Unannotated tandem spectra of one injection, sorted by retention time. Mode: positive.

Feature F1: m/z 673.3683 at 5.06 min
| m/z | rel. int. |
|---|---|
| 73.0251 | 7 |
| 80.0506 | 7 |
| 87.0390 | 9 |
| 89.0548 | 55 |
| 102.0617 | 19 |
| 124.0733 | 20 |
| 133.0781 | 100 |
| 144.0684 | 21 |
| 146.0849 | 13 |
| 155.0894 | 10 |
| 166.0802 | 16 |
| 177.1017 | 48 |
| 188.0918 | 8 |
| 221.1250 | 14 |

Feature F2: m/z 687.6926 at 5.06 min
| m/z | rel. int. |
|---|---|
| 87.0396 | 9 |
| 89.0548 | 57 |
| 102.0617 | 19 |
| 124.0733 | 19 |
| 133.0780 | 100 |
| 134.0814 | 7 |
| 144.0684 | 27 |
| 146.0850 | 14 |
| 155.0898 | 11 |
| 166.0802 | 21 |
| 177.1017 | 57 |
| 188.0917 | 12 |
| 210.1045 | 8 |
| 221.1252 | 19 |

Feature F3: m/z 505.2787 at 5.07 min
| m/z | rel. int. |
|---|---|
| 73.0247 | 25 |
| 80.0499 | 19 |
| 87.0395 | 17 |
| 89.0549 | 95 |
| 102.0617 | 35 |
| 124.0729 | 34 |
| 133.0781 | 100 |
| 144.0692 | 9 |
| 146.0848 | 13 |
| 177.1015 | 45 |
| 261.0930 | 8 |
| 393.1826 | 9 |
| 437.2104 | 9 |
| 481.2330 | 9 |

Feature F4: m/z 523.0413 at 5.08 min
| m/z | rel. int. |
|---|---|
| 73.0256 | 32 |
| 80.0512 | 17 |
| 87.0403 | 17 |
| 89.0559 | 90 |
| 102.0630 | 34 |
| 124.0748 | 27 |
| 131.0639 | 6 |
| 133.0796 | 100 |
| 134.0828 | 6 |
| 144.0698 | 7 |
| 146.0869 | 11 |
| 155.0913 | 7 |
| 177.1036 | 36 |
| 221.1275 | 7 |

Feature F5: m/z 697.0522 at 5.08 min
| m/z | rel. int. |
|---|---|
| 73.0256 | 8 |
| 80.0511 | 9 |
| 87.0403 | 11 |
| 89.0559 | 56 |
| 102.0628 | 25 |
| 124.0748 | 25 |
| 133.0796 | 100 |
| 144.0700 | 13 |
| 146.0864 | 14 |
| 155.0916 | 13 |
| 166.0820 | 10 |
| 177.1036 | 46 |
| 188.0938 | 8 |
| 221.1279 | 11 |

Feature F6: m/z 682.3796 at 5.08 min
| m/z | rel. int. |
|---|---|
| 73.0255 | 11 |
| 80.0511 | 12 |
| 87.0403 | 13 |
| 89.0558 | 62 |
| 102.0629 | 27 |
| 124.0746 | 29 |
| 131.0637 | 8 |
| 133.0796 | 100 |
| 144.0701 | 13 |
| 146.0867 | 17 |
| 155.0912 | 16 |
| 166.0813 | 11 |
| 177.1036 | 46 |
| 221.1273 | 9 |

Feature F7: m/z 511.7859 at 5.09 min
| m/z | rel. int. |
|---|---|
| 73.0254 | 32 |
| 80.0515 | 16 |
| 87.0403 | 18 |
| 89.0560 | 100 |
| 90.0590 | 6 |
| 102.0629 | 42 |
| 124.0744 | 32 |
| 131.0644 | 6 |
| 133.0795 | 97 |
| 134.0827 | 7 |
| 146.0868 | 10 |
| 175.0865 | 5 |
| 177.1034 | 34 |
| 221.1275 | 6 |

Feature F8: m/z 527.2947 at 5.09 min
| m/z | rel. int. |
|---|---|
| 73.0255 | 23 |
| 80.0510 | 16 |
| 87.0401 | 14 |
| 89.0558 | 84 |
| 102.0629 | 31 |
| 124.0746 | 31 |
| 133.0795 | 100 |
| 144.0701 | 12 |
| 146.0869 | 12 |
| 177.1035 | 42 |
| 221.1274 | 11 |
| 393.1907 | 7 |
| 437.2137 | 8 |
| 481.2401 | 7 |

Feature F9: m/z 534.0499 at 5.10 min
| m/z | rel. int. |
|---|---|
| 73.0257 | 34 |
| 80.0514 | 20 |
| 87.0405 | 17 |
| 89.0562 | 96 |
| 102.0632 | 39 |
| 124.0751 | 32 |
| 131.0644 | 6 |
| 133.0800 | 100 |
| 134.0830 | 6 |
| 144.0705 | 5 |
| 146.0870 | 12 |
| 155.0923 | 6 |
| 177.1040 | 37 |
| 221.1279 | 6 |

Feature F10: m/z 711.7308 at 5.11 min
| m/z | rel. int. |
|---|---|
| 73.0260 | 9 |
| 80.0514 | 9 |
| 87.0406 | 11 |
| 89.0563 | 56 |
| 102.0633 | 24 |
| 124.0752 | 27 |
| 131.0643 | 7 |
| 133.0798 | 100 |
| 144.0704 | 12 |
| 146.0871 | 16 |
| 155.0921 | 13 |
| 166.0821 | 10 |
| 177.1040 | 45 |
| 221.1282 | 11 |

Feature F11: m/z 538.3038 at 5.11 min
| m/z | rel. int. |
|---|---|
| 73.0259 | 25 |
| 80.0515 | 18 |
| 87.0407 | 16 |
| 89.0562 | 88 |
| 102.0630 | 38 |
| 124.0750 | 33 |
| 133.0799 | 100 |
| 134.0837 | 9 |
| 144.0707 | 13 |
| 146.0869 | 17 |
| 177.1040 | 50 |
| 221.1283 | 9 |
| 481.2394 | 8 |
| 525.2636 | 7 |

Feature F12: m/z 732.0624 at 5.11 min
| m/z | rel. int. |
|---|---|
| 87.0408 | 10 |
| 89.0562 | 56 |
| 102.0632 | 16 |
| 124.0751 | 21 |
| 131.0643 | 8 |
| 133.0798 | 100 |
| 144.0704 | 32 |
| 146.0870 | 11 |
| 155.0917 | 10 |
| 166.0827 | 23 |
| 177.1041 | 57 |
| 188.0947 | 15 |
| 210.1070 | 9 |
| 221.1277 | 18 |

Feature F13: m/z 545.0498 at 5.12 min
| m/z | rel. int. |
|---|---|
| 73.0257 | 28 |
| 80.0515 | 18 |
| 87.0405 | 16 |
| 89.0561 | 82 |
| 102.0632 | 40 |
| 124.0751 | 34 |
| 131.0643 | 5 |
| 133.0799 | 100 |
| 134.0833 | 6 |
| 144.0700 | 5 |
| 146.0870 | 13 |
| 155.0917 | 8 |
| 177.1042 | 38 |
| 221.1279 | 6 |

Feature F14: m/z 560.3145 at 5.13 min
| m/z | rel. int. |
|---|---|
| 73.0256 | 20 |
| 80.0513 | 13 |
| 87.0405 | 14 |
| 89.0560 | 77 |
| 102.0629 | 31 |
| 124.0749 | 30 |
| 133.0797 | 100 |
| 144.0701 | 13 |
| 146.0868 | 15 |
| 166.0818 | 8 |
| 177.1038 | 44 |
| 221.1281 | 9 |
| 393.1908 | 7 |
| 437.2150 | 7 |

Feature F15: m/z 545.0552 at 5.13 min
| m/z | rel. int. |
|---|---|
| 73.0254 | 26 |
| 80.0511 | 21 |
| 87.0405 | 16 |
| 89.0560 | 84 |
| 102.0630 | 40 |
| 124.0748 | 34 |
| 131.0635 | 6 |
| 133.0797 | 100 |
| 134.0830 | 7 |
| 144.0704 | 5 |
| 146.0870 | 14 |
| 155.0920 | 8 |
| 177.1037 | 39 |
| 221.1279 | 7 |

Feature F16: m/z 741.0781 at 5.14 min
| m/z | rel. int. |
|---|---|
| 73.0256 | 8 |
| 80.0513 | 10 |
| 87.0403 | 13 |
| 89.0560 | 63 |
| 102.0631 | 25 |
| 117.0852 | 7 |
| 124.0748 | 28 |
| 133.0796 | 100 |
| 144.0700 | 14 |
| 146.0867 | 16 |
| 155.0919 | 14 |
| 166.0821 | 13 |
| 177.1036 | 48 |
| 221.1276 | 12 |

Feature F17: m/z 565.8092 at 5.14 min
| m/z | rel. int. |
|---|---|
| 73.0256 | 23 |
| 80.0513 | 17 |
| 87.0404 | 15 |
| 89.0559 | 75 |
| 102.0630 | 37 |
| 124.0748 | 30 |
| 131.0639 | 5 |
| 133.0797 | 100 |
| 134.0826 | 6 |
| 144.0702 | 8 |
| 146.0869 | 13 |
| 155.0914 | 7 |
| 177.1039 | 37 |
| 221.1279 | 7 |

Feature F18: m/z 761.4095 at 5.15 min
| m/z | rel. int. |
|---|---|
| 87.0402 | 9 |
| 89.0561 | 52 |
| 102.0630 | 15 |
| 124.0750 | 17 |
| 133.0797 | 100 |
| 134.0828 | 7 |
| 144.0700 | 31 |
| 146.0869 | 12 |
| 155.0914 | 8 |
| 166.0820 | 26 |
| 177.1037 | 58 |
| 188.0937 | 16 |
| 210.1067 | 10 |
| 221.1282 | 18 |

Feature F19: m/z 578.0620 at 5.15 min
| m/z | rel. int. |
|---|---|
| 73.0244 | 23 |
| 80.0500 | 16 |
| 87.0389 | 16 |
| 89.0544 | 79 |
| 102.0613 | 36 |
| 124.0727 | 34 |
| 131.0618 | 6 |
| 133.0774 | 100 |
| 134.0808 | 7 |
| 144.0676 | 8 |
| 146.0845 | 13 |
| 155.0891 | 9 |
| 177.1007 | 40 |
| 221.1242 | 8 |

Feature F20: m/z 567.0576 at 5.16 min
| m/z | rel. int. |
|---|---|
| 73.0244 | 23 |
| 80.0497 | 17 |
| 87.0388 | 15 |
| 89.0544 | 75 |
| 102.0612 | 37 |
| 117.0837 | 5 |
| 124.0727 | 34 |
| 133.0773 | 100 |
| 134.0810 | 5 |
| 144.0678 | 7 |
| 146.0844 | 13 |
| 155.0887 | 7 |
| 177.1008 | 36 |
| 221.1240 | 6 |

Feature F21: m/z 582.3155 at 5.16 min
| m/z | rel. int. |
|---|---|
| 73.0243 | 16 |
| 80.0497 | 14 |
| 87.0390 | 13 |
| 89.0544 | 72 |
| 102.0612 | 33 |
| 124.0727 | 31 |
| 133.0773 | 100 |
| 134.0805 | 7 |
| 144.0675 | 13 |
| 146.0844 | 16 |
| 155.0888 | 9 |
| 166.0791 | 9 |
| 177.1006 | 44 |
| 221.1238 | 10 |

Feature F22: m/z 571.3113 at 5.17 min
| m/z | rel. int. |
|---|---|
| 73.0242 | 18 |
| 80.0500 | 18 |
| 87.0387 | 16 |
| 89.0543 | 77 |
| 102.0613 | 33 |
| 124.0725 | 32 |
| 133.0773 | 100 |
| 134.0810 | 7 |
| 144.0674 | 11 |
| 146.0842 | 17 |
| 166.0795 | 8 |
| 177.1003 | 44 |
| 221.1240 | 11 |
| 569.2767 | 7 |

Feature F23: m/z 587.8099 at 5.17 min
| m/z | rel. int. |
|---|---|
| 73.0244 | 21 |
| 80.0500 | 16 |
| 87.0389 | 16 |
| 89.0544 | 78 |
| 102.0612 | 38 |
| 124.0727 | 32 |
| 131.0618 | 6 |
| 133.0775 | 100 |
| 144.0674 | 8 |
| 146.0843 | 15 |
| 155.0889 | 8 |
| 177.1006 | 39 |
| 221.1242 | 7 |
| 466.2028 | 6 |

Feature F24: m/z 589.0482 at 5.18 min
| m/z | rel. int. |
|---|---|
| 73.0218 | 24 |
| 80.0471 | 18 |
| 87.0359 | 16 |
| 89.0513 | 80 |
| 102.0576 | 37 |
| 124.0683 | 33 |
| 131.0566 | 7 |
| 133.0727 | 100 |
| 134.0759 | 7 |
| 146.0791 | 14 |
| 155.0835 | 9 |
| 177.0944 | 40 |
| 221.1160 | 7 |
| 466.1856 | 6 |

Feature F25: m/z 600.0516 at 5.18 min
| m/z | rel. int. |
|---|---|
| 73.0216 | 18 |
| 80.0469 | 14 |
| 87.0358 | 14 |
| 89.0512 | 69 |
| 102.0577 | 33 |
| 124.0684 | 35 |
| 131.0573 | 6 |
| 133.0726 | 100 |
| 134.0760 | 7 |
| 144.0622 | 7 |
| 146.0793 | 15 |
| 155.0835 | 10 |
| 177.0942 | 41 |
| 221.1161 | 8 |

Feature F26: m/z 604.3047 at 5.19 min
| m/z | rel. int. |
|---|---|
| 73.0217 | 16 |
| 80.0471 | 13 |
| 87.0358 | 14 |
| 89.0512 | 68 |
| 102.0576 | 31 |
| 124.0684 | 31 |
| 133.0726 | 100 |
| 144.0623 | 15 |
| 146.0791 | 17 |
| 155.0833 | 9 |
| 166.0722 | 13 |
| 168.0902 | 7 |
| 177.0942 | 46 |
| 221.1161 | 11 |

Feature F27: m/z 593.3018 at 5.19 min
| m/z | rel. int. |
|---|---|
| 73.0217 | 17 |
| 80.0471 | 14 |
| 87.0357 | 14 |
| 89.0512 | 68 |
| 102.0576 | 31 |
| 124.0685 | 33 |
| 131.0573 | 7 |
| 133.0727 | 100 |
| 144.0624 | 14 |
| 146.0790 | 17 |
| 155.0834 | 9 |
| 177.0943 | 44 |
| 221.1157 | 11 |
| 466.1860 | 11 |

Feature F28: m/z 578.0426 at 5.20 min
| m/z | rel. int. |
|---|---|
| 73.0216 | 21 |
| 80.0469 | 15 |
| 87.0358 | 18 |
| 89.0512 | 82 |
| 102.0576 | 38 |
| 111.0615 | 5 |
| 124.0680 | 37 |
| 133.0724 | 100 |
| 134.0759 | 6 |
| 144.0621 | 11 |
| 146.0793 | 20 |
| 155.0835 | 9 |
| 177.0942 | 42 |
| 221.1138 | 7 |

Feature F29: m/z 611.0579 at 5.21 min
| m/z | rel. int. |
|---|---|
| 73.0218 | 21 |
| 80.0470 | 16 |
| 87.0356 | 16 |
| 89.0511 | 75 |
| 102.0575 | 37 |
| 124.0681 | 35 |
| 131.0569 | 6 |
| 133.0725 | 100 |
| 134.0758 | 7 |
| 146.0787 | 16 |
| 155.0832 | 10 |
| 166.0717 | 6 |
| 177.0939 | 41 |
| 221.1156 | 7 |

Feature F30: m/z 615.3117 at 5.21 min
| m/z | rel. int. |
|---|---|
| 73.0216 | 15 |
| 80.0470 | 12 |
| 87.0357 | 14 |
| 89.0511 | 71 |
| 102.0575 | 32 |
| 124.0681 | 34 |
| 133.0724 | 100 |
| 134.0754 | 7 |
| 144.0622 | 14 |
| 146.0787 | 17 |
| 155.0829 | 9 |
| 166.0729 | 9 |
| 177.0941 | 45 |
| 221.1160 | 11 |

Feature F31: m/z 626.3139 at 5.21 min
| m/z | rel. int. |
|---|---|
| 73.0216 | 14 |
| 80.0470 | 11 |
| 87.0357 | 13 |
| 89.0510 | 68 |
| 102.0573 | 30 |
| 124.0681 | 31 |
| 133.0724 | 100 |
| 134.0756 | 7 |
| 144.0620 | 16 |
| 146.0789 | 17 |
| 155.0833 | 9 |
| 166.0729 | 10 |
| 177.0940 | 48 |
| 221.1157 | 11 |

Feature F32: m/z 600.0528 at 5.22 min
| m/z | rel. int. |
|---|---|
| 73.0217 | 19 |
| 80.0468 | 17 |
| 87.0359 | 18 |
| 89.0509 | 73 |
| 102.0574 | 36 |
| 124.0681 | 36 |
| 131.0574 | 7 |
| 133.0724 | 100 |
| 134.0750 | 7 |
| 144.0622 | 8 |
| 146.0788 | 17 |
| 155.0834 | 8 |
| 177.0940 | 43 |
| 221.1148 | 7 |

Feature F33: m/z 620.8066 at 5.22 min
| m/z | rel. int. |
|---|---|
| 73.0216 | 20 |
| 80.0468 | 17 |
| 87.0357 | 16 |
| 89.0510 | 75 |
| 102.0574 | 37 |
| 117.0792 | 5 |
| 124.0681 | 35 |
| 131.0566 | 6 |
| 133.0724 | 100 |
| 134.0758 | 7 |
| 146.0789 | 14 |
| 155.0834 | 10 |
| 177.0939 | 39 |
| 221.1156 | 7 |

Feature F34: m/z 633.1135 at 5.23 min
| m/z | rel. int. |
|---|---|
| 73.0269 | 20 |
| 80.0525 | 15 |
| 87.0419 | 15 |
| 89.0575 | 71 |
| 102.0647 | 37 |
| 117.0876 | 6 |
| 124.0769 | 37 |
| 131.0663 | 7 |
| 133.0818 | 100 |
| 134.0849 | 7 |
| 146.0891 | 17 |
| 155.0943 | 11 |
| 177.1065 | 40 |
| 221.1313 | 8 |

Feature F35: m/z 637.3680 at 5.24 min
| m/z | rel. int. |
|---|---|
| 73.0267 | 14 |
| 80.0526 | 11 |
| 87.0417 | 14 |
| 89.0573 | 65 |
| 102.0646 | 31 |
| 124.0769 | 31 |
| 133.0817 | 100 |
| 134.0853 | 7 |
| 144.0724 | 14 |
| 146.0890 | 18 |
| 155.0939 | 10 |
| 166.0846 | 10 |
| 177.1064 | 44 |
| 221.1305 | 11 |

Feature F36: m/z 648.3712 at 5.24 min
| m/z | rel. int. |
|---|---|
| 73.0267 | 13 |
| 80.0525 | 11 |
| 87.0417 | 12 |
| 89.0573 | 62 |
| 102.0646 | 28 |
| 124.0768 | 32 |
| 131.0658 | 7 |
| 133.0817 | 100 |
| 144.0722 | 15 |
| 146.0892 | 18 |
| 155.0942 | 10 |
| 166.0848 | 10 |
| 177.1063 | 48 |
| 221.1310 | 11 |

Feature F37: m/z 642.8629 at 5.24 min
| m/z | rel. int. |
|---|---|
| 73.0267 | 18 |
| 80.0526 | 16 |
| 87.0417 | 16 |
| 89.0574 | 72 |
| 102.0646 | 37 |
| 117.0875 | 5 |
| 124.0767 | 34 |
| 131.0659 | 6 |
| 133.0818 | 100 |
| 134.0851 | 6 |
| 146.0891 | 15 |
| 155.0940 | 9 |
| 177.1064 | 38 |
| 221.1309 | 6 |

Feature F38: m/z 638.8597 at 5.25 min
| m/z | rel. int. |
|---|---|
| 73.0267 | 16 |
| 80.0525 | 14 |
| 87.0417 | 15 |
| 89.0573 | 71 |
| 102.0644 | 33 |
| 124.0768 | 30 |
| 131.0660 | 6 |
| 133.0817 | 100 |
| 144.0727 | 10 |
| 146.0891 | 15 |
| 155.0942 | 9 |
| 166.0846 | 6 |
| 177.1063 | 38 |
| 221.1312 | 8 |

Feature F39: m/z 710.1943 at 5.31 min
| m/z | rel. int. |
|---|---|
| 73.0305 | 13 |
| 80.0568 | 13 |
| 87.0463 | 15 |
| 89.0620 | 64 |
| 102.0699 | 33 |
| 117.0935 | 6 |
| 124.0833 | 35 |
| 131.0728 | 7 |
| 133.0886 | 100 |
| 134.0922 | 7 |
| 146.0967 | 19 |
| 155.1021 | 12 |
| 177.1157 | 43 |
| 221.1427 | 8 |

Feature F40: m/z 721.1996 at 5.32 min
| m/z | rel. int. |
|---|---|
| 73.0306 | 11 |
| 80.0567 | 11 |
| 87.0463 | 14 |
| 89.0619 | 56 |
| 102.0699 | 30 |
| 117.0936 | 6 |
| 124.0832 | 35 |
| 131.0730 | 7 |
| 133.0887 | 100 |
| 134.0921 | 7 |
| 146.0967 | 20 |
| 155.1021 | 13 |
| 177.1156 | 43 |
| 221.1425 | 9 |

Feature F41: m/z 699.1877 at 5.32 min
| m/z | rel. int. |
|---|---|
| 73.0304 | 13 |
| 80.0565 | 13 |
| 87.0463 | 15 |
| 89.0620 | 62 |
| 102.0701 | 36 |
| 117.0934 | 6 |
| 124.0832 | 38 |
| 131.0727 | 7 |
| 133.0888 | 100 |
| 134.0919 | 6 |
| 146.0967 | 19 |
| 155.1021 | 13 |
| 177.1156 | 42 |
| 221.1426 | 8 |

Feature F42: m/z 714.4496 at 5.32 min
| m/z | rel. int. |
|---|---|
| 73.0306 | 12 |
| 80.0567 | 13 |
| 87.0463 | 13 |
| 89.0619 | 60 |
| 102.0699 | 33 |
| 124.0833 | 31 |
| 133.0886 | 100 |
| 134.0921 | 9 |
| 144.0802 | 10 |
| 146.0967 | 19 |
| 155.1021 | 12 |
| 168.1105 | 8 |
| 177.1156 | 45 |
| 221.1429 | 10 |

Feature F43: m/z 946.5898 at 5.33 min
| m/z | rel. int. |
|---|---|
| 87.0462 | 11 |
| 89.0619 | 48 |
| 102.0701 | 19 |
| 117.0931 | 7 |
| 124.0832 | 24 |
| 131.0727 | 10 |
| 133.0888 | 100 |
| 146.0966 | 18 |
| 155.1023 | 13 |
| 168.1098 | 9 |
| 175.0999 | 8 |
| 177.1158 | 48 |
| 199.1293 | 7 |
| 221.1429 | 13 |

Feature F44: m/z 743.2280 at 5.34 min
| m/z | rel. int. |
|---|---|
| 73.0319 | 12 |
| 80.0581 | 11 |
| 87.0479 | 15 |
| 89.0636 | 59 |
| 102.0717 | 31 |
| 117.0955 | 7 |
| 124.0855 | 36 |
| 131.0753 | 7 |
| 133.0910 | 100 |
| 146.0994 | 20 |
| 155.1050 | 14 |
| 168.1135 | 7 |
| 177.1189 | 44 |
| 221.1467 | 9 |

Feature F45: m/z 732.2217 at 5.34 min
| m/z | rel. int. |
|---|---|
| 73.0317 | 12 |
| 80.0582 | 12 |
| 87.0479 | 14 |
| 89.0635 | 60 |
| 102.0718 | 36 |
| 124.0855 | 39 |
| 131.0751 | 8 |
| 133.0910 | 100 |
| 134.0946 | 7 |
| 146.0994 | 20 |
| 155.1048 | 14 |
| 168.1133 | 7 |
| 177.1188 | 44 |
| 221.1466 | 8 |

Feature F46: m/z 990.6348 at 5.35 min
| m/z | rel. int. |
|---|---|
| 87.0479 | 14 |
| 89.0636 | 45 |
| 102.0717 | 18 |
| 117.0954 | 8 |
| 124.0854 | 21 |
| 131.0754 | 10 |
| 133.0910 | 100 |
| 146.0993 | 18 |
| 155.1049 | 15 |
| 168.1129 | 9 |
| 175.1029 | 9 |
| 177.1189 | 54 |
| 199.1326 | 7 |
| 221.1465 | 15 |

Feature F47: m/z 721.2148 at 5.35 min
| m/z | rel. int. |
|---|---|
| 73.0320 | 12 |
| 80.0579 | 13 |
| 87.0477 | 18 |
| 89.0635 | 63 |
| 102.0716 | 34 |
| 117.0957 | 6 |
| 124.0855 | 39 |
| 133.0910 | 100 |
| 134.0933 | 6 |
| 146.0992 | 20 |
| 155.1051 | 13 |
| 168.1135 | 5 |
| 177.1188 | 41 |
| 221.1468 | 7 |

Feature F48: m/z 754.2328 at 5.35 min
| m/z | rel. int. |
|---|---|
| 73.0319 | 10 |
| 80.0581 | 12 |
| 87.0479 | 14 |
| 89.0635 | 57 |
| 102.0718 | 31 |
| 124.0855 | 35 |
| 131.0753 | 8 |
| 133.0911 | 100 |
| 134.0947 | 7 |
| 146.0993 | 21 |
| 155.1049 | 15 |
| 168.1133 | 7 |
| 177.1188 | 43 |
| 221.1467 | 9 |

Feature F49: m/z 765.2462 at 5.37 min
| m/z | rel. int. |
|---|---|
| 73.0323 | 10 |
| 80.0584 | 11 |
| 87.0482 | 15 |
| 89.0640 | 54 |
| 102.0722 | 31 |
| 117.0962 | 7 |
| 124.0861 | 37 |
| 131.0757 | 7 |
| 133.0917 | 100 |
| 134.0950 | 7 |
| 146.1000 | 20 |
| 155.1055 | 15 |
| 177.1196 | 43 |
| 221.1478 | 9 |

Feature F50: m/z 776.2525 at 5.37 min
| m/z | rel. int. |
|---|---|
| 73.0322 | 9 |
| 80.0584 | 10 |
| 87.0482 | 14 |
| 89.0639 | 52 |
| 102.0723 | 29 |
| 117.0963 | 7 |
| 124.0862 | 37 |
| 131.0760 | 8 |
| 133.0917 | 100 |
| 146.1001 | 21 |
| 155.1056 | 15 |
| 168.1142 | 7 |
| 177.1196 | 45 |
| 221.1475 | 10 |

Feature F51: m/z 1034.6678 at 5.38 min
| m/z | rel. int. |
|---|---|
| 87.0482 | 13 |
| 89.0640 | 46 |
| 102.0722 | 14 |
| 117.0962 | 9 |
| 124.0861 | 21 |
| 131.0756 | 9 |
| 133.0917 | 100 |
| 134.0951 | 8 |
| 146.1001 | 16 |
| 155.1057 | 12 |
| 168.1140 | 9 |
| 175.1037 | 10 |
| 177.1196 | 56 |
| 221.1475 | 16 |

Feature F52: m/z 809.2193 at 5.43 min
| m/z | rel. int. |
|---|---|
| 73.0270 | 8 |
| 80.0531 | 9 |
| 87.0425 | 15 |
| 89.0579 | 57 |
| 102.0652 | 29 |
| 117.0881 | 7 |
| 124.0777 | 34 |
| 133.0825 | 100 |
| 134.0861 | 7 |
| 146.0900 | 23 |
| 155.0949 | 15 |
| 168.1024 | 9 |
| 177.1077 | 45 |
| 221.1319 | 10 |

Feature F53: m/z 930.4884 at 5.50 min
| m/z | rel. int. |
|---|---|
| 80.0487 | 6 |
| 87.0377 | 15 |
| 89.0531 | 51 |
| 102.0598 | 21 |
| 117.0818 | 8 |
| 124.0709 | 28 |
| 131.0600 | 9 |
| 133.0755 | 100 |
| 146.0822 | 20 |
| 155.0868 | 13 |
| 168.0937 | 10 |
| 175.0824 | 9 |
| 177.0980 | 49 |
| 221.1206 | 13 |

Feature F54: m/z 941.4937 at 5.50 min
| m/z | rel. int. |
|---|---|
| 87.0376 | 14 |
| 89.0531 | 48 |
| 102.0598 | 21 |
| 117.0819 | 8 |
| 124.0710 | 28 |
| 131.0599 | 9 |
| 133.0755 | 100 |
| 134.0789 | 7 |
| 146.0824 | 19 |
| 155.0868 | 12 |
| 168.0936 | 9 |
| 175.0823 | 9 |
| 177.0981 | 51 |
| 221.1209 | 14 |

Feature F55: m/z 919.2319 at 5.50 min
| m/z | rel. int. |
|---|---|
| 80.0490 | 7 |
| 87.0376 | 13 |
| 89.0530 | 50 |
| 102.0598 | 21 |
| 117.0818 | 8 |
| 124.0710 | 30 |
| 131.0599 | 9 |
| 133.0755 | 100 |
| 146.0821 | 21 |
| 155.0867 | 14 |
| 168.0938 | 9 |
| 175.0822 | 8 |
| 177.0982 | 48 |
| 221.1209 | 13 |

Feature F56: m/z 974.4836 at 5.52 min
| m/z | rel. int. |
|---|---|
| 87.0352 | 14 |
| 89.0506 | 52 |
| 102.0569 | 19 |
| 117.0786 | 9 |
| 124.0674 | 27 |
| 131.0563 | 9 |
| 133.0717 | 100 |
| 134.0751 | 7 |
| 146.0782 | 20 |
| 155.0824 | 12 |
| 168.0887 | 9 |
| 175.0772 | 9 |
| 177.0931 | 53 |
| 221.1142 | 16 |

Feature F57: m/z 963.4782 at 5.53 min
| m/z | rel. int. |
|---|---|
| 87.0350 | 13 |
| 89.0506 | 49 |
| 102.0568 | 19 |
| 117.0786 | 9 |
| 124.0673 | 27 |
| 131.0561 | 9 |
| 133.0716 | 100 |
| 144.0614 | 7 |
| 146.0780 | 20 |
| 155.0826 | 13 |
| 168.0885 | 11 |
| 175.0774 | 9 |
| 177.0929 | 52 |
| 221.1139 | 15 |

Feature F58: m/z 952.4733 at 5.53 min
| m/z | rel. int. |
|---|---|
| 87.0350 | 13 |
| 89.0504 | 50 |
| 102.0569 | 22 |
| 117.0782 | 8 |
| 124.0673 | 28 |
| 131.0559 | 9 |
| 133.0716 | 100 |
| 146.0781 | 21 |
| 155.0826 | 15 |
| 166.0723 | 8 |
| 168.0885 | 10 |
| 175.0774 | 9 |
| 177.0930 | 53 |
| 221.1138 | 15 |

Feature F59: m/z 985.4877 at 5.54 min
| m/z | rel. int. |
|---|---|
| 87.0351 | 14 |
| 89.0505 | 51 |
| 102.0569 | 18 |
| 117.0785 | 10 |
| 124.0674 | 25 |
| 131.0562 | 10 |
| 133.0715 | 100 |
| 146.0779 | 19 |
| 155.0820 | 13 |
| 166.0718 | 8 |
| 168.0886 | 9 |
| 175.0775 | 10 |
| 177.0928 | 56 |
| 221.1144 | 17 |

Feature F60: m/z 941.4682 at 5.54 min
| m/z | rel. int. |
|---|---|
| 87.0351 | 12 |
| 89.0505 | 48 |
| 102.0570 | 20 |
| 117.0788 | 8 |
| 124.0672 | 29 |
| 131.0559 | 10 |
| 133.0716 | 100 |
| 144.0615 | 8 |
| 146.0780 | 17 |
| 155.0826 | 13 |
| 166.0723 | 8 |
| 175.0768 | 9 |
| 177.0929 | 50 |
| 221.1142 | 14 |

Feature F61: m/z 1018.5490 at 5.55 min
| m/z | rel. int. |
|---|---|
| 87.0389 | 14 |
| 89.0547 | 48 |
| 102.0612 | 16 |
| 117.0837 | 10 |
| 124.0729 | 22 |
| 133.0775 | 100 |
| 144.0677 | 11 |
| 146.0844 | 17 |
| 155.0891 | 12 |
| 166.0793 | 12 |
| 168.0964 | 10 |
| 175.0850 | 10 |
| 177.1010 | 57 |
| 221.1242 | 17 |

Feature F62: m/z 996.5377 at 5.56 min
| m/z | rel. int. |
|---|---|
| 87.0391 | 13 |
| 89.0544 | 53 |
| 102.0615 | 18 |
| 117.0837 | 12 |
| 124.0728 | 24 |
| 133.0777 | 100 |
| 144.0679 | 12 |
| 146.0845 | 19 |
| 155.0886 | 13 |
| 166.0797 | 11 |
| 168.0962 | 9 |
| 175.0853 | 11 |
| 177.1011 | 56 |
| 221.1242 | 17 |

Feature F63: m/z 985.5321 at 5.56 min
| m/z | rel. int. |
|---|---|
| 87.0391 | 12 |
| 89.0546 | 47 |
| 102.0614 | 19 |
| 117.0837 | 10 |
| 124.0729 | 24 |
| 133.0775 | 100 |
| 144.0683 | 12 |
| 146.0846 | 18 |
| 155.0890 | 11 |
| 166.0798 | 12 |
| 168.0964 | 10 |
| 175.0848 | 9 |
| 177.1009 | 55 |
| 221.1246 | 14 |

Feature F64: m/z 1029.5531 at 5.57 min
| m/z | rel. int. |
|---|---|
| 87.0392 | 14 |
| 89.0544 | 51 |
| 102.0613 | 14 |
| 117.0834 | 10 |
| 124.0730 | 22 |
| 131.0618 | 10 |
| 133.0776 | 100 |
| 144.0677 | 12 |
| 146.0846 | 16 |
| 155.0891 | 9 |
| 166.0799 | 14 |
| 168.0964 | 9 |
| 177.1012 | 52 |
| 221.1245 | 17 |

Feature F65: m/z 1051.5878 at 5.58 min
| m/z | rel. int. |
|---|---|
| 87.0410 | 11 |
| 89.0566 | 55 |
| 102.0639 | 13 |
| 117.0863 | 10 |
| 124.0756 | 16 |
| 131.0649 | 10 |
| 133.0804 | 100 |
| 144.0712 | 14 |
| 146.0876 | 16 |
| 166.0828 | 15 |
| 175.0885 | 9 |
| 177.1047 | 50 |
| 188.0950 | 12 |
| 221.1292 | 16 |

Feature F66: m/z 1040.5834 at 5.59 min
| m/z | rel. int. |
|---|---|
| 87.0410 | 11 |
| 89.0565 | 51 |
| 102.0637 | 10 |
| 124.0757 | 14 |
| 133.0806 | 100 |
| 144.0706 | 15 |
| 146.0880 | 15 |
| 155.0929 | 8 |
| 166.0829 | 16 |
| 175.0885 | 10 |
| 177.1046 | 53 |
| 188.0947 | 12 |
| 210.1074 | 9 |
| 221.1288 | 17 |

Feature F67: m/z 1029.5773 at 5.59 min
| m/z | rel. int. |
|---|---|
| 87.0408 | 12 |
| 89.0563 | 51 |
| 117.0863 | 12 |
| 124.0760 | 16 |
| 131.0645 | 10 |
| 133.0805 | 100 |
| 144.0716 | 17 |
| 146.0878 | 14 |
| 166.0829 | 15 |
| 175.0881 | 9 |
| 177.1046 | 65 |
| 188.0950 | 15 |
| 221.1283 | 19 |
| 232.1188 | 11 |

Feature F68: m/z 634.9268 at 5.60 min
| m/z | rel. int. |
|---|---|
| 73.0257 | 25 |
| 80.0513 | 17 |
| 87.0406 | 16 |
| 89.0561 | 74 |
| 102.0632 | 42 |
| 124.0751 | 41 |
| 131.0644 | 7 |
| 133.0799 | 100 |
| 134.0834 | 7 |
| 144.0703 | 8 |
| 146.0871 | 20 |
| 155.0921 | 10 |
| 177.1041 | 41 |
| 221.1282 | 9 |

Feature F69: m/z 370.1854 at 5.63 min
| m/z | rel. int. |
|---|---|
| 86.0021 | 14 |
| 95.0819 | 9 |
| 116.0648 | 9 |
| 119.0796 | 12 |
| 131.0094 | 12 |
| 132.0045 | 100 |
| 146.0194 | 10 |
| 189.1540 | 12 |
| 192.0234 | 9 |
| 264.1645 | 36 |
| 310.1679 | 60 |
| 311.1696 | 11 |
| 324.1832 | 51 |
| 370.1840 | 16 |

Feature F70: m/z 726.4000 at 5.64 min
| m/z | rel. int. |
|---|---|
| 73.0255 | 11 |
| 80.0508 | 12 |
| 87.0399 | 19 |
| 89.0556 | 61 |
| 102.0628 | 28 |
| 124.0744 | 34 |
| 133.0792 | 100 |
| 144.0696 | 22 |
| 146.0864 | 21 |
| 166.0815 | 21 |
| 168.0981 | 9 |
| 177.1030 | 57 |
| 188.0938 | 13 |
| 221.1261 | 16 |

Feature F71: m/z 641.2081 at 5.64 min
| m/z | rel. int. |
|---|---|
| 73.0253 | 17 |
| 80.0508 | 15 |
| 87.0401 | 22 |
| 89.0556 | 73 |
| 102.0627 | 35 |
| 124.0743 | 41 |
| 133.0791 | 100 |
| 144.0697 | 17 |
| 146.0865 | 21 |
| 155.0913 | 9 |
| 166.0811 | 14 |
| 168.0980 | 9 |
| 177.1030 | 54 |
| 221.1274 | 13 |

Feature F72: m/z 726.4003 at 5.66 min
| m/z | rel. int. |
|---|---|
| 73.0249 | 11 |
| 80.0510 | 11 |
| 87.0404 | 14 |
| 89.0559 | 56 |
| 102.0629 | 30 |
| 124.0744 | 32 |
| 133.0793 | 100 |
| 144.0695 | 26 |
| 146.0857 | 19 |
| 155.0918 | 10 |
| 166.0816 | 20 |
| 177.1033 | 54 |
| 188.0941 | 15 |
| 221.1281 | 16 |

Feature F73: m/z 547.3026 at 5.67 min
| m/z | rel. int. |
|---|---|
| 73.0259 | 30 |
| 80.0509 | 23 |
| 87.0399 | 27 |
| 89.0560 | 86 |
| 101.0551 | 22 |
| 102.0627 | 42 |
| 124.0751 | 40 |
| 133.0798 | 100 |
| 146.0864 | 18 |
| 166.0815 | 17 |
| 177.1028 | 54 |
| 221.1290 | 14 |
| 422.2209 | 16 |
| 545.3151 | 24 |

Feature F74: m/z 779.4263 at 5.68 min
| m/z | rel. int. |
|---|---|
| 87.0405 | 17 |
| 89.0556 | 59 |
| 102.0631 | 26 |
| 124.0743 | 32 |
| 131.0640 | 11 |
| 133.0794 | 100 |
| 144.0704 | 19 |
| 146.0864 | 23 |
| 155.0915 | 11 |
| 166.0816 | 26 |
| 168.0977 | 15 |
| 177.1033 | 47 |
| 188.0938 | 14 |
| 221.1277 | 15 |

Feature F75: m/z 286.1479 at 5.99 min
| m/z | rel. int. |
|---|---|
| 115.0561 | 20 |
| 131.0515 | 4 |
| 135.0462 | 34 |
| 143.0511 | 29 |
| 151.1014 | 4 |
| 159.0460 | 8 |
| 171.0469 | 26 |
| 173.0627 | 10 |
| 201.0577 | 100 |
| 202.0610 | 11 |
| 286.1475 | 10 |

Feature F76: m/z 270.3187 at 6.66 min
| m/z | rel. int. |
|---|---|
| 85.1027 | 1 |
| 95.0519 | 2 |
| 102.1292 | 2 |
| 184.2083 | 3 |
| 186.2240 | 37 |
| 187.2289 | 3 |
| 270.3183 | 100 |

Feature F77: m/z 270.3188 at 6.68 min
| m/z | rel. int. |
|---|---|
| 91.0571 | 1 |
| 95.0880 | 1 |
| 101.0611 | 1 |
| 102.1295 | 3 |
| 105.0722 | 1 |
| 107.0867 | 1 |
| 109.0645 | 1 |
| 111.0454 | 1 |
| 121.1046 | 2 |
| 123.0817 | 1 |
| 184.2085 | 3 |
| 186.2238 | 33 |
| 187.2247 | 2 |
| 270.3189 | 100 |

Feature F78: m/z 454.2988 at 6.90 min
| m/z | rel. int. |
|---|---|
| 95.0880 | 5 |
| 98.9847 | 8 |
| 109.1024 | 3 |
| 123.0445 | 4 |
| 123.0835 | 4 |
| 137.0964 | 4 |
| 155.0128 | 31 |
| 173.0251 | 5 |
| 209.0804 | 7 |
| 257.2505 | 3 |
| 282.2826 | 17 |
| 283.2885 | 3 |
| 313.2785 | 100 |
| 314.2819 | 20 |

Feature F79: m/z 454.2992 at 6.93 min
| m/z | rel. int. |
|---|---|
| 95.0873 | 5 |
| 98.9856 | 10 |
| 109.1039 | 5 |
| 121.1040 | 4 |
| 123.0450 | 8 |
| 155.0132 | 26 |
| 165.0915 | 4 |
| 175.1140 | 4 |
| 209.0805 | 6 |
| 267.1232 | 5 |
| 282.2834 | 22 |
| 283.2845 | 6 |
| 313.2786 | 100 |
| 314.2818 | 28 |

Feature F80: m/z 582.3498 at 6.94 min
| m/z | rel. int. |
|---|---|
| 123.0448 | 9 |
| 133.0873 | 9 |
| 137.0585 | 9 |
| 162.0569 | 100 |
| 163.0618 | 8 |
| 181.0854 | 8 |
| 190.0531 | 42 |
| 191.0562 | 9 |
| 208.0628 | 49 |
| 209.0803 | 12 |
| 237.1112 | 12 |
| 267.1237 | 11 |
| 337.1684 | 10 |
| 357.2844 | 15 |

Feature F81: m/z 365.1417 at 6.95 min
| m/z | rel. int. |
|---|---|
| 81.0723 | 7 |
| 109.1022 | 10 |
| 111.0811 | 9 |
| 123.0444 | 16 |
| 123.0816 | 14 |
| 139.0092 | 13 |
| 147.1180 | 10 |
| 157.0196 | 7 |
| 161.0968 | 8 |
| 179.0719 | 7 |
| 191.0672 | 7 |
| 307.1602 | 11 |
| 363.1835 | 7 |
| 365.1425 | 100 |

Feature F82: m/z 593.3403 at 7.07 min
| m/z | rel. int. |
|---|---|
| 123.0444 | 6 |
| 133.0876 | 4 |
| 180.1046 | 31 |
| 181.1090 | 5 |
| 237.1158 | 5 |
| 251.1292 | 3 |
| 255.1253 | 3 |
| 301.1600 | 100 |
| 302.1652 | 16 |
| 305.1889 | 3 |
| 591.3218 | 3 |
| 591.4106 | 9 |

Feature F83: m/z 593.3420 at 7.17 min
| m/z | rel. int. |
|---|---|
| 180.1051 | 35 |
| 181.1099 | 5 |
| 301.1600 | 100 |
| 302.1634 | 21 |
| 303.1722 | 8 |
| 365.1431 | 19 |
| 366.1452 | 4 |
| 466.2426 | 5 |
| 591.4138 | 5 |

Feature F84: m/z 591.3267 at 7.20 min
| m/z | rel. int. |
|---|---|
| 123.0431 | 3 |
| 180.1051 | 29 |
| 181.1114 | 3 |
| 195.1030 | 4 |
| 251.1281 | 7 |
| 301.1598 | 100 |
| 302.1627 | 18 |
| 303.1732 | 15 |
| 365.1426 | 44 |
| 366.1458 | 5 |
| 466.2404 | 8 |

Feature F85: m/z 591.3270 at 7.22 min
| m/z | rel. int. |
|---|---|
| 123.0443 | 4 |
| 124.0797 | 3 |
| 137.0610 | 3 |
| 180.1050 | 34 |
| 181.1051 | 4 |
| 251.1298 | 7 |
| 299.1453 | 4 |
| 301.1602 | 100 |
| 302.1631 | 17 |
| 303.1755 | 19 |
| 365.1424 | 21 |
| 366.1452 | 4 |
| 466.2419 | 9 |
| 467.2464 | 4 |

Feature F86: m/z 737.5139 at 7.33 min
| m/z | rel. int. |
|---|---|
| 123.0449 | 3 |
| 123.0832 | 3 |
| 137.0600 | 3 |
| 181.0876 | 2 |
| 197.0829 | 3 |
| 209.0823 | 3 |
| 255.1248 | 2 |
| 267.1251 | 2 |
| 329.1642 | 2 |
| 341.1660 | 4 |
| 365.1442 | 4 |
| 735.3859 | 2 |
| 735.4557 | 2 |
| 737.5154 | 100 |

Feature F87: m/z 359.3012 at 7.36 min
| m/z | rel. int. |
|---|---|
| 81.0725 | 28 |
| 93.0723 | 31 |
| 95.0875 | 60 |
| 107.0880 | 43 |
| 109.1034 | 42 |
| 121.1033 | 61 |
| 133.1043 | 30 |
| 135.1194 | 100 |
| 147.1199 | 23 |
| 149.1357 | 75 |
| 161.1351 | 22 |
| 163.1514 | 44 |
| 195.1417 | 23 |
| 359.3007 | 42 |

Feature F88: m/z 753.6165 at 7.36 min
| m/z | rel. int. |
|---|---|
| 135.1193 | 8 |
| 149.1350 | 12 |
| 163.1512 | 8 |
| 177.1674 | 7 |
| 195.1415 | 11 |
| 209.1577 | 8 |
| 245.2315 | 5 |
| 249.1898 | 8 |
| 263.2053 | 8 |
| 323.2793 | 13 |
| 341.2901 | 18 |
| 359.3012 | 100 |
| 360.3050 | 29 |
| 751.4003 | 10 |

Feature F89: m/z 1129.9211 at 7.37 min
| m/z | rel. int. |
|---|---|
| 195.1410 | 3 |
| 323.2794 | 5 |
| 341.2908 | 12 |
| 342.2943 | 4 |
| 359.3014 | 100 |
| 360.3044 | 25 |
| 361.3090 | 4 |

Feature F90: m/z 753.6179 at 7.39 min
| m/z | rel. int. |
|---|---|
| 135.1198 | 10 |
| 149.1356 | 16 |
| 163.1517 | 13 |
| 177.1672 | 9 |
| 195.1418 | 12 |
| 249.1907 | 10 |
| 263.2076 | 8 |
| 323.2811 | 12 |
| 341.2915 | 19 |
| 359.3019 | 100 |
| 360.3057 | 33 |
| 749.9644 | 13 |
| 750.4672 | 9 |
| 751.4034 | 33 |

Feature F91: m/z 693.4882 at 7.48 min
| m/z | rel. int. |
|---|---|
| 97.0667 | 2 |
| 123.0439 | 4 |
| 123.0822 | 2 |
| 137.0601 | 3 |
| 181.0861 | 3 |
| 193.0894 | 2 |
| 197.0844 | 3 |
| 223.0979 | 2 |
| 237.1147 | 3 |
| 267.1258 | 3 |
| 279.2358 | 2 |
| 319.2304 | 7 |
| 397.1864 | 3 |
| 693.4906 | 100 |

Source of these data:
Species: Homo sapiens
Instrument: maXis
Preparation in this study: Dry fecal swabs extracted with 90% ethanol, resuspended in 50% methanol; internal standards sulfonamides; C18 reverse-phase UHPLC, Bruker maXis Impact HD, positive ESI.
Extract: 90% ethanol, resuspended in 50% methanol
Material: feces (swab extract)
Method: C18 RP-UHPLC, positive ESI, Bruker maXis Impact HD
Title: feeding study
